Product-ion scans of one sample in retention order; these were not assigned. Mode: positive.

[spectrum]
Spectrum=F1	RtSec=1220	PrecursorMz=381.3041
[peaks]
m/z 112.074 I 160
m/z 112.102 I 46
m/z 126.089 I 223
m/z 163.099 I 51
m/z 164.109 I 61
m/z 168.103 I 46
m/z 176.061 I 42
m/z 178.093 I 61
m/z 178.121 I 84
m/z 180.099 I 248
m/z 182.116 I 60
m/z 191.071 I 46
m/z 195.090 I 38
m/z 206.081 I 53
m/z 206.117 I 102
m/z 208.134 I 38
m/z 221.135 I 41
m/z 225.154 I 117
m/z 226.161 I 98
m/z 233.247 I 47
m/z 234.112 I 721
m/z 235.098 I 47
m/z 236.126 I 251
m/z 263.135 I 180
m/z 263.172 I 76
m/z 279.172 I 191
m/z 280.173 I 85
m/z 291.172 I 999
m/z 292.169 I 258
m/z 293.170 I 64
m/z 306.225 I 58
m/z 308.226 I 44
m/z 320.192 I 37
m/z 322.223 I 98
m/z 336.226 I 958
m/z 337.228 I 200

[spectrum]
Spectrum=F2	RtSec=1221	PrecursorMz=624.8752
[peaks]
m/z 158.966 I 39
m/z 204.969 I 15
m/z 216.920 I 37
m/z 218.916 I 44
m/z 226.949 I 124
m/z 228.955 I 17
m/z 245.937 I 18
m/z 269.931 I 12
m/z 285.012 I 11
m/z 286.905 I 10
m/z 289.945 I 15
m/z 294.939 I 16
m/z 331.956 I 12
m/z 337.116 I 19
m/z 351.958 I 12
m/z 352.887 I 10
m/z 353.977 I 11
m/z 373.947 I 18
m/z 393.972 I 13
m/z 413.977 I 13
m/z 416.950 I 14
m/z 422.896 I 10
m/z 456.003 I 12
m/z 457.978 I 13
m/z 475.993 I 28
m/z 477.989 I 51
m/z 540.007 I 80
m/z 541.008 I 10
m/z 558.019 I 40
m/z 621.414 I 10
m/z 622.025 I 999
m/z 623.029 I 169

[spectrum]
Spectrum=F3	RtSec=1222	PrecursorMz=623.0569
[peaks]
m/z 140.064 I 58
m/z 158.963 I 124
m/z 204.974 I 105
m/z 216.923 I 201
m/z 226.949 I 323
m/z 247.996 I 64
m/z 269.936 I 72
m/z 288.929 I 45
m/z 289.943 I 105
m/z 291.937 I 56
m/z 294.934 I 45
m/z 311.942 I 53
m/z 329.963 I 75
m/z 331.946 I 102
m/z 332.945 I 60
m/z 333.956 I 86
m/z 351.965 I 77
m/z 352.898 I 70
m/z 353.949 I 73
m/z 373.963 I 66
m/z 393.975 I 229
m/z 395.957 I 62
m/z 413.981 I 89
m/z 415.969 I 177
m/z 416.964 I 83
m/z 455.985 I 144
m/z 457.976 I 118
m/z 475.991 I 185
m/z 477.990 I 480
m/z 478.987 I 71
m/z 540.009 I 999
m/z 541.008 I 114
m/z 558.016 I 453
m/z 559.024 I 53
m/z 620.399 I 51
m/z 621.360 I 50

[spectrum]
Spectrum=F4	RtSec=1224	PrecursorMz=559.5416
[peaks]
m/z 107.047 I 133
m/z 140.069 I 106
m/z 158.958 I 223
m/z 162.049 I 104
m/z 209.074 I 124
m/z 216.921 I 722
m/z 218.920 I 200
m/z 226.950 I 999
m/z 253.027 I 119
m/z 268.943 I 127
m/z 292.199 I 142
m/z 301.184 I 115
m/z 323.970 I 148
m/z 386.993 I 136
m/z 401.206 I 121
m/z 453.060 I 106
m/z 482.673 I 116
m/z 517.271 I 159
m/z 557.459 I 150
m/z 557.505 I 130

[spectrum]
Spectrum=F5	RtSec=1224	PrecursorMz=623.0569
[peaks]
m/z 158.964 I 161
m/z 167.998 I 61
m/z 191.955 I 53
m/z 216.921 I 151
m/z 226.949 I 177
m/z 267.933 I 51
m/z 269.943 I 87
m/z 287.948 I 90
m/z 289.940 I 104
m/z 290.921 I 49
m/z 291.934 I 67
m/z 309.953 I 62
m/z 329.955 I 62
m/z 331.947 I 134
m/z 333.954 I 101
m/z 337.096 I 57
m/z 351.953 I 55
m/z 353.955 I 79
m/z 373.958 I 76
m/z 393.970 I 374
m/z 413.969 I 106
m/z 415.970 I 214
m/z 435.977 I 46
m/z 455.987 I 308
m/z 457.983 I 103
m/z 475.991 I 267
m/z 477.987 I 419
m/z 478.979 I 81
m/z 540.007 I 999
m/z 541.005 I 158
m/z 558.020 I 518
m/z 559.036 I 78
m/z 602.028 I 52
m/z 621.419 I 87

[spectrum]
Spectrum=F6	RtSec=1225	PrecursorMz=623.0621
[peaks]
m/z 125.989 I 79
m/z 158.964 I 63
m/z 216.923 I 64
m/z 226.950 I 95
m/z 232.923 I 78
m/z 245.936 I 67
m/z 247.935 I 56
m/z 267.940 I 105
m/z 269.935 I 56
m/z 270.920 I 48
m/z 274.931 I 72
m/z 289.941 I 77
m/z 291.937 I 54
m/z 309.953 I 69
m/z 311.948 I 83
m/z 331.953 I 201
m/z 349.963 I 51
m/z 351.955 I 59
m/z 352.938 I 59
m/z 373.967 I 74
m/z 391.982 I 65
m/z 393.968 I 316
m/z 395.962 I 50
m/z 413.973 I 107
m/z 415.963 I 149
m/z 455.990 I 248
m/z 457.992 I 65
m/z 475.994 I 251
m/z 477.989 I 367
m/z 495.993 I 51
m/z 540.005 I 999
m/z 541.012 I 217
m/z 558.018 I 423
m/z 559.020 I 64
m/z 621.435 I 52
m/z 621.494 I 48

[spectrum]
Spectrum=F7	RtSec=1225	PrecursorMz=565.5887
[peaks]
m/z 110.103 I 48
m/z 137.055 I 48
m/z 140.069 I 48
m/z 158.048 I 46
m/z 158.961 I 174
m/z 175.031 I 86
m/z 210.084 I 39
m/z 216.182 I 46
m/z 223.104 I 38
m/z 226.949 I 314
m/z 234.166 I 79
m/z 237.033 I 43
m/z 252.176 I 45
m/z 252.956 I 48
m/z 253.024 I 70
m/z 281.299 I 149
m/z 282.279 I 999
m/z 283.280 I 241
m/z 284.286 I 35
m/z 299.276 I 47
m/z 299.304 I 183
m/z 309.327 I 129
m/z 310.309 I 826
m/z 310.999 I 42
m/z 311.315 I 61
m/z 327.331 I 175
m/z 328.344 I 35
m/z 345.239 I 36
m/z 361.253 I 48
m/z 377.055 I 39
m/z 377.225 I 38
m/z 453.209 I 36
m/z 455.226 I 37
m/z 485.227 I 51
m/z 505.274 I 41
m/z 563.334 I 44

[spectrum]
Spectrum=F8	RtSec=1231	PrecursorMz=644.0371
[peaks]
m/z 160.893 I 573
m/z 175.974 I 619
m/z 177.028 I 600
m/z 186.926 I 999
m/z 188.918 I 693
m/z 194.954 I 640
m/z 199.090 I 573
m/z 214.914 I 786
m/z 250.934 I 973
m/z 282.033 I 566
m/z 289.132 I 600
m/z 292.935 I 673
m/z 310.096 I 553
m/z 320.906 I 566
m/z 322.998 I 600
m/z 333.860 I 699
m/z 337.213 I 619
m/z 389.010 I 706
m/z 393.798 I 693
m/z 422.998 I 593
m/z 449.399 I 753
m/z 458.136 I 786
m/z 462.263 I 566
m/z 486.971 I 573
m/z 495.326 I 753
m/z 516.126 I 593
m/z 517.820 I 653
m/z 523.904 I 673
m/z 524.737 I 566
m/z 525.140 I 566
m/z 537.958 I 600
m/z 602.640 I 613
m/z 604.700 I 626
m/z 612.755 I 593
m/z 620.188 I 619
m/z 622.022 I 586

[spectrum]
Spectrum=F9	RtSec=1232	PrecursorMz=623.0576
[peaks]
m/z 125.990 I 47
m/z 245.934 I 42
m/z 267.937 I 42
m/z 269.939 I 43
m/z 289.943 I 70
m/z 290.921 I 52
m/z 309.950 I 43
m/z 331.953 I 116
m/z 333.951 I 55
m/z 351.957 I 87
m/z 371.969 I 41
m/z 373.967 I 49
m/z 393.971 I 271
m/z 395.961 I 50
m/z 413.976 I 112
m/z 415.973 I 146
m/z 455.982 I 202
m/z 457.982 I 75
m/z 475.992 I 263
m/z 477.988 I 434
m/z 478.986 I 62
m/z 540.005 I 999
m/z 541.006 I 158
m/z 558.014 I 294
m/z 559.030 I 48

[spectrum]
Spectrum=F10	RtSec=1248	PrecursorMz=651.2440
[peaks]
m/z 140.065 I 65
m/z 215.019 I 42
m/z 265.031 I 41
m/z 283.000 I 36
m/z 292.929 I 46
m/z 337.102 I 999
m/z 338.105 I 207
m/z 339.108 I 68
m/z 341.858 I 49
m/z 363.874 I 45
m/z 366.373 I 47
m/z 371.082 I 44
m/z 374.886 I 38
m/z 401.899 I 35
m/z 410.734 I 38
m/z 437.258 I 41
m/z 455.987 I 46
m/z 510.944 I 53
m/z 551.753 I 35
m/z 570.658 I 43
m/z 582.016 I 37
m/z 617.664 I 37
m/z 622.022 I 118

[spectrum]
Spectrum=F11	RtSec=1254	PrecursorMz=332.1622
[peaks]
m/z 104.882 I 59
m/z 105.032 I 567
m/z 106.034 I 90
m/z 117.004 I 39
m/z 149.058 I 999
m/z 149.085 I 102
m/z 150.059 I 84
m/z 169.923 I 40
m/z 177.922 I 40
m/z 186.117 I 37
m/z 188.877 I 34
m/z 203.066 I 45
m/z 211.051 I 29
m/z 212.875 I 29
m/z 228.933 I 37
m/z 228.959 I 49
m/z 236.961 I 28
m/z 286.977 I 28
m/z 302.882 I 32
m/z 303.873 I 37
m/z 307.909 I 43
m/z 313.205 I 45

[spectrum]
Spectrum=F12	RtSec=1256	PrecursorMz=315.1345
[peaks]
m/z 104.934 I 42
m/z 105.034 I 675
m/z 106.032 I 36
m/z 149.058 I 999
m/z 150.065 I 202
m/z 180.012 I 37
m/z 201.006 I 53
m/z 203.138 I 36
m/z 203.952 I 52
m/z 213.003 I 42
m/z 216.118 I 42
m/z 227.029 I 39
m/z 241.043 I 45
m/z 252.090 I 44
m/z 253.831 I 47
m/z 274.899 I 48

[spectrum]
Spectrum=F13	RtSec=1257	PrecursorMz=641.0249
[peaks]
m/z 165.011 I 370
m/z 298.913 I 326
m/z 325.034 I 302
m/z 337.083 I 290
m/z 381.797 I 446
m/z 412.910 I 438
m/z 417.039 I 330
m/z 425.827 I 279
m/z 476.716 I 414
m/z 477.951 I 314
m/z 481.748 I 350
m/z 488.858 I 310
m/z 499.884 I 307
m/z 503.754 I 358
m/z 507.751 I 295
m/z 518.009 I 322
m/z 522.003 I 302
m/z 528.818 I 354
m/z 532.852 I 382
m/z 539.986 I 414
m/z 547.766 I 307
m/z 582.015 I 446
m/z 586.692 I 267
m/z 597.960 I 414
m/z 599.833 I 318
m/z 600.786 I 307
m/z 601.998 I 927
m/z 602.030 I 999
m/z 603.032 I 398
m/z 606.594 I 287
m/z 622.028 I 533
m/z 627.808 I 314

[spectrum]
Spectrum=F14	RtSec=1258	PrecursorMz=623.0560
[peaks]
m/z 287.946 I 53
m/z 289.942 I 62
m/z 290.927 I 38
m/z 329.957 I 58
m/z 331.953 I 141
m/z 351.960 I 95
m/z 353.953 I 60
m/z 373.960 I 48
m/z 393.969 I 244
m/z 413.976 I 165
m/z 415.971 I 134
m/z 455.986 I 194
m/z 457.979 I 76
m/z 475.992 I 256
m/z 477.989 I 383
m/z 478.984 I 47
m/z 540.003 I 999
m/z 541.002 I 115
m/z 558.014 I 328

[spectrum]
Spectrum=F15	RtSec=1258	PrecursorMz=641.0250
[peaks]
m/z 176.023 I 280
m/z 290.127 I 319
m/z 366.137 I 287
m/z 419.193 I 273
m/z 437.801 I 241
m/z 446.746 I 248
m/z 446.866 I 298
m/z 476.944 I 287
m/z 483.028 I 248
m/z 488.862 I 241
m/z 494.814 I 280
m/z 496.922 I 266
m/z 504.906 I 298
m/z 537.680 I 244
m/z 543.098 I 237
m/z 550.685 I 251
m/z 561.686 I 283
m/z 570.759 I 301
m/z 572.665 I 330
m/z 601.979 I 312
m/z 602.037 I 999
m/z 619.981 I 354
m/z 622.036 I 322

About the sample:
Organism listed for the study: Colostethus panamansis
MS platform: maXis
Medium: R2A broth
Extract: ethyl acetate
Setting: ventral skin
Dataset: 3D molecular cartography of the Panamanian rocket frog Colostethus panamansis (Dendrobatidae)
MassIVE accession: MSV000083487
